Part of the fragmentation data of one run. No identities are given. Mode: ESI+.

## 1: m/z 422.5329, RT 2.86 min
- 397.043   358
- 377.012   512
- 376.895   241
- 221.971   228
- 204.973   296
- 203.044   204
- 167.021   549
- 149.013   1000
- 117.989   210
- 115.000   259

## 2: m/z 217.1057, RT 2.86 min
- 217.105   1000
- 212.954   86
- 198.119   60
- 149.051   104
- 149.012   117
- 131.021   104
- 116.990   49
- 89.057   62

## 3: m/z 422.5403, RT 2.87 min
- 386.022   299
- 384.196   152
- 377.016   1000
- 376.757   230
- 351.952   164
- 285.949   200
- 167.023   705
- 149.011   785
- 130.999   319
- 112.991   185

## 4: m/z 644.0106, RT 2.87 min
- 644.013   1000
- 641.014   221
- 540.017   109
- 517.065   106
- 506.886   96
- 349.001   99
- 257.061   99
- 198.993   115
- 173.081   96
- 171.018   96

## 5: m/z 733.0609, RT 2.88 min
- 644.011   349
- 642.020   91
- 623.032   119
- 622.029   1000
- 540.009   139
- 377.019   195
- 167.024   229
- 149.012   185
- 130.990   91
- 112.993   106

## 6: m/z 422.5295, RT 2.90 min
- 397.030   355
- 386.027   346
- 377.020   758
- 264.327   194
- 247.936   341
- 243.939   265
- 167.020   1000
- 149.017   616
- 131.006   393
- 86.976   322

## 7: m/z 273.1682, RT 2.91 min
- 273.168   1000
- 246.940   79
- 243.115   67
- 242.107   72
- 218.962   55
- 203.937   74
- 197.030   79
- 174.987   139
- 167.023   53
- 119.072   62

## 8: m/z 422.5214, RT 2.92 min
- 377.014   841
- 368.792   293
- 349.964   427
- 331.961   335
- 290.977   219
- 196.924   299
- 167.022   811
- 151.006   262
- 149.011   1000
- 131.002   226

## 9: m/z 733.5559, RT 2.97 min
- 645.022   147
- 644.014   661
- 623.033   238
- 622.026   1000
- 397.025   132
- 386.026   476
- 377.017   861
- 318.258   122
- 167.022   327
- 149.014   324

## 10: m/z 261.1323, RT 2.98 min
- 261.132   1000
- 223.110   101
- 223.055   182
- 186.991   98
- 168.977   81
- 167.011   121
- 166.976   111
- 149.010   195
- 131.004   91
- 127.039   94

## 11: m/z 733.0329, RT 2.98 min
- 644.006   413
- 641.502   110
- 623.018   110
- 622.031   1000
- 602.018   136
- 540.002   157
- 520.002   125
- 377.020   549
- 149.011   110
- 131.003   180

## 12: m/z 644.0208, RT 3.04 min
- 641.493   545
- 622.027   1000
- 596.809   560
- 568.996   424
- 432.935   515
- 364.049   560
- 228.106   515
- 186.964   636
- 172.982   424
- 150.944   454

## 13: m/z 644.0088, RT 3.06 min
- 644.013   1000
- 641.293   104
- 569.009   94
- 510.036   71
- 473.147   76
- 400.981   81
- 363.058   117
- 336.895   69
- 310.946   104
- 185.115   76

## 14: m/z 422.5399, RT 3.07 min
- 386.018   109
- 378.021   136
- 377.700   119
- 377.018   1000
- 245.940   144
- 227.209   92
- 167.023   308
- 149.007   222
- 131.000   125
- 98.978   79

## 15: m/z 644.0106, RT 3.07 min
- 644.006   1000
- 641.293   160
- 641.000   74
- 575.838   66
- 544.427   47
- 541.724   50
- 519.429   62
- 518.995   71
- 367.931   55
- 175.071   61

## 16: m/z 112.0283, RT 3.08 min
- 112.028   257
- 99.020   389
- 93.020   1000
- 89.898   110
- 87.004   60
- 84.017   285
- 75.042   78
- 75.013   154

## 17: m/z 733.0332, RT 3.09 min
- 641.497   193
- 623.025   301
- 622.030   1000
- 602.024   124
- 386.017   160
- 377.018   290
- 290.014   135
- 223.048   146
- 149.011   166
- 131.003   146

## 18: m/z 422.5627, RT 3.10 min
- 393.972   149
- 381.014   169
- 377.018   757
- 376.963   180
- 376.698   153
- 373.958   137
- 371.961   282
- 247.932   224
- 167.023   1000
- 149.013   506

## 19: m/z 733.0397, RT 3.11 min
- 644.016   292
- 623.024   139
- 622.029   1000
- 602.035   106
- 541.766   89
- 540.003   85
- 455.992   122
- 377.019   262
- 167.027   106
- 149.011   163

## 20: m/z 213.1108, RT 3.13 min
- 213.111   1000
- 199.084   63
- 195.143   66
- 195.119   83
- 162.008   110
- 138.127   63
- 123.082   80
- 111.083   72
- 89.058   99
- 84.957   66

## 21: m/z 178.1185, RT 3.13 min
- 178.121   1000
- 167.025   397
- 159.081   71
- 155.970   94
- 155.027   77
- 149.012   135
- 130.998   81
- 119.049   344

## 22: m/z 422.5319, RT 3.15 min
- 377.015   1000
- 331.952   151
- 274.940   176
- 269.937   121
- 250.968   124
- 229.027   109
- 167.023   373
- 149.011   746
- 131.001   121
- 119.002   151

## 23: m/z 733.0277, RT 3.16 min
- 702.259   122
- 644.012   308
- 623.024   175
- 622.028   1000
- 602.012   172
- 476.005   128
- 386.025   403
- 377.019   589
- 167.027   214
- 149.015   139

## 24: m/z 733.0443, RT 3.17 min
- 644.008   663
- 623.025   468
- 622.028   1000
- 583.309   249
- 582.017   253
- 398.021   236
- 386.024   228
- 377.018   548
- 151.015   279
- 131.001   287

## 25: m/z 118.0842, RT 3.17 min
- 118.086   1000
- 90.949   56

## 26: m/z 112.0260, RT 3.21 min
- 112.028   1000
- 102.026   164
- 99.020   728
- 93.020   841
- 84.014   254
- 82.981   67

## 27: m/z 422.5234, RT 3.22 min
- 418.956   236
- 397.026   267
- 386.024   267
- 377.017   435
- 247.928   487
- 245.934   246
- 167.023   283
- 150.014   241
- 149.015   1000
- 131.005   304

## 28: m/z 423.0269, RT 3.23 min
- 386.006   179
- 377.019   1000
- 309.950   188
- 303.963   154
- 247.930   171
- 229.925   188
- 190.970   154
- 167.022   867
- 150.020   246
- 149.012   808

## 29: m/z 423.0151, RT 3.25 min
- 386.025   248
- 377.024   1000
- 376.756   181
- 309.956   156
- 288.975   209
- 247.939   156
- 167.024   699
- 149.012   564
- 131.001   326
- 112.989   213

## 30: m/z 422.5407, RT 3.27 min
- 397.033   257
- 386.014   463
- 377.023   1000
- 274.935   201
- 263.965   182
- 244.921   290
- 204.973   257
- 167.022   986
- 151.008   224
- 149.012   729

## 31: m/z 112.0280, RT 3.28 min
- 112.028   801
- 108.954   85
- 108.023   105
- 106.962   65
- 99.021   510
- 93.020   1000
- 90.946   78
- 84.015   242
- 83.910   52
- 75.009   114

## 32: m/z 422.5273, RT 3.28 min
- 393.971   208
- 386.023   595
- 377.016   1000
- 376.733   259
- 290.927   151
- 246.921   259
- 167.024   197
- 149.012   340
- 131.004   537
- 112.996   162

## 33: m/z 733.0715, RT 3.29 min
- 645.033   107
- 644.013   328
- 622.036   1000
- 602.028   233
- 528.812   107
- 377.249   167
- 377.021   501
- 154.001   120
- 149.011   189
- 130.999   101

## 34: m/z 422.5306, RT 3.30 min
- 397.028   167
- 395.979   174
- 377.015   1000
- 318.003   154
- 245.939   187
- 185.032   174
- 167.023   209
- 166.800   164
- 149.012   376
- 131.002   264

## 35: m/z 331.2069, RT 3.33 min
- 307.231   875
- 241.218   675
- 223.125   700
- 201.865   675
- 183.184   925
- 169.096   800
- 137.138   1000
- 127.084   1000
- 112.989   900
- 85.065   775

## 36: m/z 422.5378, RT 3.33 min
- 377.239   273
- 377.021   1000
- 376.764   311
- 289.946   306
- 288.003   220
- 212.917   215
- 185.044   268
- 167.023   306
- 149.012   263
- 131.003   531

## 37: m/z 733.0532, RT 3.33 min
- 678.922   221
- 644.009   430
- 622.033   1000
- 561.995   233
- 541.010   279
- 496.954   279
- 423.044   238
- 377.015   610
- 149.011   395
- 131.000   279

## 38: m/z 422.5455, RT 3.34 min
- 378.459   151
- 377.021   1000
- 333.951   122
- 331.951   138
- 247.935   157
- 243.942   138
- 167.025   351
- 149.013   357
- 131.002   599
- 112.991   210

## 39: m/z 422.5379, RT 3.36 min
- 397.024   328
- 386.027   204
- 377.018   613
- 267.944   242
- 246.918   274
- 243.947   215
- 184.973   188
- 167.022   1000
- 149.014   866
- 123.111   188

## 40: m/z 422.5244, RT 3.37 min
- 386.019   286
- 377.015   512
- 376.816   185
- 376.770   190
- 376.454   185
- 285.954   214
- 245.934   222
- 167.022   323
- 149.012   1000
- 131.001   472

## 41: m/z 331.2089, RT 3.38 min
- 331.210   1000
- 329.195   133
- 227.205   28
- 207.968   22
- 164.070   17
- 149.058   18
- 149.017   24
- 147.078   22
- 146.102   17
- 140.955   18

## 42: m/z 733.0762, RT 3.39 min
- 644.008   205
- 641.506   97
- 640.914   97
- 624.064   97
- 623.033   156
- 622.031   1000
- 602.017   159
- 377.024   182
- 311.945   107
- 149.014   343

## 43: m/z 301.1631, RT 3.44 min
- 301.162   1000
- 284.181   140
- 263.031   72
- 247.080   65
- 239.017   61
- 217.037   75
- 215.147   91
- 208.135   82
- 178.025   65
- 137.008   70

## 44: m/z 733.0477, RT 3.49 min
- 644.002   269
- 642.003   264
- 622.029   1000
- 602.030   375
- 540.002   418
- 377.015   370
- 167.026   404
- 151.007   308
- 149.016   250
- 131.001   567

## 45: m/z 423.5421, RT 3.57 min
- 397.038   152
- 386.024   295
- 377.019   1000
- 373.965   165
- 333.028   114
- 290.926   141
- 227.990   133
- 167.024   493
- 149.012   547
- 131.000   184

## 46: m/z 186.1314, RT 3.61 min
- 186.131   334
- 181.126   324
- 165.071   78
- 164.117   106
- 163.115   1000
- 148.059   84
- 145.103   246
- 127.095   129
- 83.086   86
- 75.026   198

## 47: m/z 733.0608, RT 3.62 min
- 644.009   361
- 623.034   263
- 622.028   1000
- 531.074   131
- 377.014   248
- 167.021   182
- 152.012   120
- 151.001   124
- 149.007   237
- 131.000   285

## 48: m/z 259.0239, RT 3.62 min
- 229.035   124
- 224.049   179
- 223.046   1000
- 203.000   296
- 184.983   230
- 184.938   110
- 167.024   698
- 149.013   495
- 130.999   309
- 77.003   103

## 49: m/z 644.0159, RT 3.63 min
- 644.012   1000
- 621.028   114
- 572.014   78
- 563.107   123
- 323.020   94
- 321.154   94
- 306.882   101
- 290.080   78
- 267.951   78
- 172.947   130

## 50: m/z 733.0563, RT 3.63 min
- 644.008   520
- 641.515   135
- 623.034   135
- 622.030   1000
- 602.022   123
- 539.999   141
- 377.029   289
- 167.022   243
- 154.937   117
- 149.011   148

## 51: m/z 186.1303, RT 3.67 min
- 186.131   116
- 181.125   378
- 170.968   99
- 164.116   122
- 163.115   1000
- 149.009   90
- 145.104   192
- 127.093   108
- 117.983   81
- 95.014   90

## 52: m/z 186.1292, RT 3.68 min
- 186.125   167
- 181.124   458
- 163.114   1000
- 163.005   68
- 147.074   68
- 145.106   189
- 127.103   99
- 107.078   77
- 107.050   66
- 76.999   77

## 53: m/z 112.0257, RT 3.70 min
- 112.028   632
- 102.026   66
- 99.022   359
- 97.010   74
- 94.023   64
- 93.020   1000
- 90.014   72
- 89.015   68
- 88.028   76
- 84.015   204

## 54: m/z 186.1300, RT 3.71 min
- 186.133   233
- 181.124   656
- 165.113   66
- 164.119   64
- 163.115   1000
- 153.974   59
- 147.102   57
- 145.102   57
- 143.966   61
- 99.060   68

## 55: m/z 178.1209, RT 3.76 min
- 178.123   1000
- 173.045   125
- 167.974   87
- 167.023   117
- 150.998   63
- 149.011   153
- 131.001   104
- 119.955   63
- 119.050   223
- 112.030   125

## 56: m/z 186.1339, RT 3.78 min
- 186.136   92
- 181.125   353
- 181.090   76
- 181.063   67
- 163.114   1000
- 149.015   65
- 127.095   208
- 119.977   156
- 116.052   78
- 75.024   251

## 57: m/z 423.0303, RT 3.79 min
- 397.049   468
- 386.021   437
- 377.021   968
- 289.944   389
- 247.927   365
- 246.920   476
- 185.039   381
- 167.012   357
- 149.013   690
- 131.001   1000

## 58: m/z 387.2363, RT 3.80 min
- 387.234   1000
- 385.717   90
- 385.233   93
- 371.270   99
- 368.274   156
- 325.194   75
- 298.185   75
- 295.106   117
- 249.096   75
- 181.026   87

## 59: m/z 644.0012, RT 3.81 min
- 644.011   1000
- 622.026   101
- 593.135   90
- 556.002   82
- 549.017   122
- 484.974   88
- 459.069   96
- 438.943   82
- 151.002   85
- 143.094   135

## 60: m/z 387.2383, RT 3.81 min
- 387.235   1000
- 385.296   102
- 339.072   86
- 331.209   73
- 325.995   119
- 314.955   92
- 311.150   79
- 219.171   86
- 200.959   79
- 189.161   106

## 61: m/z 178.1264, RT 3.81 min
- 178.123   1000
- 167.022   50
- 163.136   47
- 145.102   75
- 132.101   41
- 131.002   49
- 119.047   213
- 119.002   49
- 112.989   52
- 93.017   67

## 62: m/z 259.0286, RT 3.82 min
- 241.071   117
- 223.049   1000
- 211.930   95
- 202.998   158
- 184.986   426
- 167.023   199
- 166.971   142
- 151.007   101
- 149.007   129
- 130.999   410

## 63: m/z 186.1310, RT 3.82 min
- 186.132   383
- 181.124   759
- 179.993   83
- 164.119   167
- 163.114   1000
- 145.101   245
- 125.067   106
- 95.014   92
- 77.004   119
- 75.025   198

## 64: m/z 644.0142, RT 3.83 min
- 644.010   1000
- 579.765   104
- 578.566   113
- 544.059   142
- 450.918   81
- 266.991   120
- 229.895   104
- 169.008   97
- 151.112   123
- 141.133   81

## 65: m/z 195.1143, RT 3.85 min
- 195.118   1000
- 186.028   63
- 160.073   70
- 151.096   50
- 135.042   150
- 125.033   63
- 116.048   80
- 89.058   130
- 83.049   103
- 80.945   60

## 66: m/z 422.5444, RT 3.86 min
- 413.969   192
- 386.025   456
- 377.018   730
- 376.743   238
- 285.954   212
- 254.925   233
- 247.933   187
- 167.021   249
- 149.012   1000
- 131.002   528

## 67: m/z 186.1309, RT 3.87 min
- 186.133   94
- 181.127   592
- 163.115   1000
- 162.989   106
- 145.103   254
- 122.912   55
- 108.940   63
- 102.036   55
- 94.041   55
- 93.035   103

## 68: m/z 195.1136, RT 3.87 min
- 195.115   1000
- 153.065   81
- 147.050   76
- 135.118   92
- 135.046   134
- 133.084   115
- 125.039   71
- 112.033   113
- 102.988   81
- 82.946   71

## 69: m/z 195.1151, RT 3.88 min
- 195.115   1000
- 177.113   54
- 177.003   58
- 168.073   65
- 151.098   59
- 149.014   73
- 137.037   54
- 135.045   90
- 125.036   117
- 89.062   207

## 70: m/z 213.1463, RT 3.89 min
- 213.147   1000
- 197.154   59
- 195.991   72
- 195.123   152
- 195.092   90
- 177.129   65
- 168.973   80
- 149.941   72
- 149.062   70
- 127.074   59

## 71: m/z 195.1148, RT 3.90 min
- 195.115   1000
- 177.925   53
- 167.028   48
- 149.013   42
- 139.052   114
- 135.047   55
- 125.032   154

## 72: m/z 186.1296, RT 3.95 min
- 186.130   145
- 182.129   86
- 181.126   380
- 164.120   176
- 163.115   1000
- 145.104   147
- 127.090   192
- 107.051   82
- 79.022   165
- 75.026   149

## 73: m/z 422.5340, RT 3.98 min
- 407.218   202
- 393.979   385
- 377.018   1000
- 373.969   385
- 311.952   275
- 269.940   293
- 248.923   183
- 167.019   707
- 149.014   725
- 130.999   642

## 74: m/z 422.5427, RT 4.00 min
- 386.028   520
- 377.018   1000
- 350.946   263
- 245.940   303
- 240.014   222
- 222.918   303
- 185.032   263
- 167.021   465
- 149.012   626
- 131.002   439

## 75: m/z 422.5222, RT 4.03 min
- 386.021   380
- 377.014   470
- 328.006   218
- 266.927   244
- 247.936   568
- 246.922   299
- 245.942   252
- 167.026   402
- 149.013   1000
- 131.008   329

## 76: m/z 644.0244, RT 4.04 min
- 600.111   941
- 599.935   1000
- 581.984   882
- 564.049   824
- 537.912   941
- 489.897   824
- 353.911   912
- 307.002   735
- 169.019   735
- 156.011   941

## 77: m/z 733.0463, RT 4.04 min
- 687.012   128
- 644.005   445
- 623.042   190
- 622.032   1000
- 621.929   146
- 602.021   124
- 377.020   296
- 308.202   135
- 294.174   124
- 131.002   281

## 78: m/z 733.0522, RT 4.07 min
- 644.011   383
- 623.031   207
- 622.026   1000
- 602.019   139
- 540.013   151
- 515.393   143
- 377.017   303
- 228.909   151
- 169.025   211
- 131.000   207

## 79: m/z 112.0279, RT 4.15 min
- 112.028   1000
- 106.019   66
- 99.017   211
- 98.013   102
- 93.019   835
- 90.016   86
- 88.952   43
- 85.017   91
- 84.017   109

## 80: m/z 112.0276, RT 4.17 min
- 112.029   493
- 106.028   77
- 100.021   83
- 99.021   216
- 93.021   1000
- 84.017   69
- 82.984   102

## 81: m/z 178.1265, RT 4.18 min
- 178.123   1000
- 168.032   104
- 167.023   93
- 157.066   51
- 149.058   73
- 149.014   128
- 131.000   53
- 119.050   132

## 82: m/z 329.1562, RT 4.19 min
- 329.152   1000
- 309.148   111
- 283.149   163
- 282.216   125
- 246.950   125
- 237.223   108
- 237.110   108
- 203.945   108
- 189.154   125
- 98.983   111

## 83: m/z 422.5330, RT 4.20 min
- 397.040   283
- 377.017   387
- 336.953   266
- 333.957   277
- 331.961   231
- 274.931   237
- 245.936   393
- 167.026   324
- 149.011   1000
- 131.002   740

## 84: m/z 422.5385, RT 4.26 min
- 377.017   917
- 329.007   219
- 326.991   209
- 265.951   265
- 254.924   205
- 247.931   256
- 202.963   200
- 167.022   1000
- 149.015   372
- 131.003   623

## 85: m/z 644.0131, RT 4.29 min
- 644.011   1000
- 611.031   127
- 572.589   103
- 454.414   103
- 362.929   116
- 331.164   123
- 303.198   106
- 257.041   113
- 190.051   127
- 115.037   123

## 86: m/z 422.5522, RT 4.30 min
- 386.014   296
- 377.023   583
- 267.943   213
- 265.955   204
- 245.937   200
- 244.924   322
- 243.945   270
- 167.022   443
- 149.013   870
- 131.003   1000

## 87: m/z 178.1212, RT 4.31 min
- 178.123   1000
- 167.022   36
- 164.971   38
- 149.013   120
- 142.958   51
- 133.077   44
- 132.100   33
- 119.049   106

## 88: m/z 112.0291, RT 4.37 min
- 112.028   701
- 107.015   82
- 103.023   89
- 99.018   161
- 97.010   95
- 93.021   1000
- 90.015   184

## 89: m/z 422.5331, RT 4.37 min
- 386.020   261
- 377.019   1000
- 246.928   270
- 245.934   375
- 223.052   251
- 167.013   190
- 149.011   792
- 131.004   327
- 116.987   284
- 112.989   213

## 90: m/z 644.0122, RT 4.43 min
- 644.012   1000
- 603.922   125
- 555.006   92
- 553.037   86
- 550.022   86
- 455.273   92
- 379.074   95
- 357.924   89
- 319.086   95
- 140.069   79

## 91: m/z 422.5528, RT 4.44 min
- 377.015   1000
- 376.741   253
- 287.968   259
- 247.938   230
- 246.920   241
- 208.948   259
- 185.035   241
- 167.025   466
- 149.011   707
- 130.998   339

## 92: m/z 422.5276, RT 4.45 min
- 403.251   296
- 401.053   251
- 397.211   251
- 386.024   478
- 377.019   1000
- 365.204   283
- 169.016   289
- 167.021   415
- 149.012   899
- 131.005   415

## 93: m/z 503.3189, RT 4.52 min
- 503.320   1000
- 483.027   69
- 478.134   92
- 459.857   86
- 391.653   80
- 266.951   69
- 250.954   78
- 178.958   89
- 174.985   80
- 141.104   83

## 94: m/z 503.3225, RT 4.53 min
- 503.321   1000
- 487.254   41
- 411.046   39
- 385.120   50
- 377.000   37
- 279.099   43
- 155.105   48
- 154.880   53
- 138.136   33
- 117.087   37

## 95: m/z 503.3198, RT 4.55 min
- 503.318   1000
- 492.990   72
- 412.305   68
- 403.073   80
- 384.845   118
- 364.871   75
- 310.934   63
- 297.138   89
- 208.872   89
- 188.102   68

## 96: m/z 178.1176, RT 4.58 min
- 167.020   386
- 155.978   329
- 149.015   314
- 126.960   386
- 119.050   1000
- 112.990   343
- 112.026   500
- 97.992   414
- 94.011   357

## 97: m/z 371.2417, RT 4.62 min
- 371.240   1000
- 349.003   168
- 339.669   83
- 271.933   81
- 262.908   79
- 222.998   81
- 174.014   81
- 149.012   105
- 133.036   74
- 121.953   74

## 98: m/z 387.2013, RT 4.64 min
- 387.198   1000
- 385.340   62
- 385.234   69
- 378.024   64
- 341.192   215
- 293.211   64
- 283.168   64
- 249.958   64
- 186.133   79
- 150.925   72

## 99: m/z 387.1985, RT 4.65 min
- 387.197   1000
- 385.241   66
- 376.993   51
- 371.072   64
- 341.200   107
- 284.150   51
- 279.066   50
- 253.145   51
- 202.116   53
- 133.969   51

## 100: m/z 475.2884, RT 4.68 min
- 475.290   1000
- 429.280   155
- 411.196   54
- 402.031   59
- 277.136   42
- 271.154   41
- 235.062   53
- 229.193   41
- 168.983   38
- 89.057   41

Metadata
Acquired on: maXis
Study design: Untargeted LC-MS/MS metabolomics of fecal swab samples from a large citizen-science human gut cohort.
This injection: run type: blank
Project: AmericanGut3K dataset
